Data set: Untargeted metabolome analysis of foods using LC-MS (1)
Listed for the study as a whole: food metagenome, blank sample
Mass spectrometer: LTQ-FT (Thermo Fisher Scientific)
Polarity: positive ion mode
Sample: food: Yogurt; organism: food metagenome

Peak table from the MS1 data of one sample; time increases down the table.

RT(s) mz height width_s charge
2900 1014.125 1.1e5 26 -
2900 845.601 1.1e5 13 -
2900 946.122 1.0e5 22 -
2900 1216.549 9.8e4 11 2
2900 936.271 6.6e4 25 -
2902 1121.822 2.3e5 11 -
2902 1122.326 1.5e5 9 -
2902 1014.210 1.5e5 22 -
2902 1121.572 1.4e5 13 2
2902 1216.753 1.2e5 27 2
2902 748.261 1.1e5 13 -
2902 1181.899 1.0e5 20 2
2902 1121.769 9.8e4 13 2
2902 1050.803 8.4e4 22 -
2902 1495.849 6.9e4 15 -
2902 1496.184 6.9e4 7 -
2904 901.319 3.0e5 11 -
2904 901.519 2.1e5 15 -
2904 1182.276 1.7e5 22 -
2904 900.717 1.1e5 15 -
2904 1182.524 1.0e5 15 -
2904 1051.247 8.4e4 17 -
2904 945.821 7.2e4 27 -
2904 987.781 7.2e4 18 -
2904 1495.521 7.2e4 7 -
2904 1217.226 6.8e4 11 -
2906 900.918 2.6e5 15 1
2906 1066.328 1.8e5 15 2
2906 1352.281 1.7e5 32 -
2906 901.719 1.5e5 11 -
2906 1182.151 1.4e5 20 -
2906 1067.079 1.2e5 15 -
2906 1351.318 9.4e4 22 -
2906 1350.591 7.3e4 22 -
2908 1066.579 2.4e5 13 1
2908 1009.784 2.3e5 15 2
2908 1351.031 1.1e5 15 -
2908 1350.889 1.1e5 22 -
2908 1479.050 1.0e5 27 -
2908 945.917 9.5e4 17 -
2908 1447.400 8.9e4 13 -
2908 1051.135 8.0e4 24 -
2908 1066.077 7.9e4 15 -
2908 1351.472 6.2e4 11 -
2909 1158.222 1.4e5 17 -
2909 1448.028 1.2e5 26 -
2909 1014.295 1.1e5 8 -
2909 1350.748 9.9e4 18 -
2909 1286.916 9.4e4 40 -
2909 1421.438 9.2e4 11 3
2909 1158.120 8.8e4 33 2
2911 1352.060 2.2e5 38 -
2911 1160.367 1.4e5 17 -
2911 1182.026 1.4e5 20 -
2911 928.694 1.3e5 17 -
2911 1050.914 1.2e5 24 -
2911 1287.139 1.2e5 24 -
2911 1158.522 1.1e5 29 -
2911 1182.530 9.8e4 9 -
2911 1351.174 9.2e4 24 -
2911 1250.657 8.5e4 8 -
2911 965.519 7.8e4 15 -
2911 1310.476 7.3e4 20 -
2913 515.327 1.4e5 13 2
2913 1052.836 7.7e4 29 -
2915 929.096 1.3e5 17 -
2915 1053.021 1.3e5 24 -
2915 928.894 1.3e5 19 -
2915 1286.807 1.0e5 32 -
2915 1250.407 9.3e4 17 -
2915 1285.205 8.6e4 17 2
2915 1234.177 8.0e4 9 -
2915 1056.582 6.9e4 17 3
2915 987.532 6.2e4 15 -
2917 1015.781 3.0e5 11 -
2917 1085.324 2.3e5 15 2
2917 1015.530 2.2e5 11 2
2917 1016.283 1.5e5 13 -
2917 929.296 1.1e5 15 -
2917 1192.633 9.2e4 15 -
2917 1354.041 9.1e4 13 -
2917 1354.375 8.8e4 17 -
2917 1056.248 8.4e4 15 -
2917 1287.472 7.5e4 15 -
2917 929.496 7.0e4 17 -
2917 1054.839 6.2e4 24 -
2919 1085.575 3.3e5 15 1
2919 1086.077 2.0e5 15 -
2919 1285.449 1.8e5 13 -
2919 1285.953 1.2e5 15 -
2919 1085.073 1.1e5 16 -
2919 970.773 1.0e5 11 2
2919 965.437 9.8e4 23 -
2919 1015.280 9.6e4 13 -
2919 1353.702 9.1e4 13 1
2919 1379.047 8.3e4 18 -
2919 965.352 6.9e4 33 -
2921 909.498 3.2e5 16 2
2921 453.242 2.1e5 16 2
2921 1379.331 2.0e5 23 -
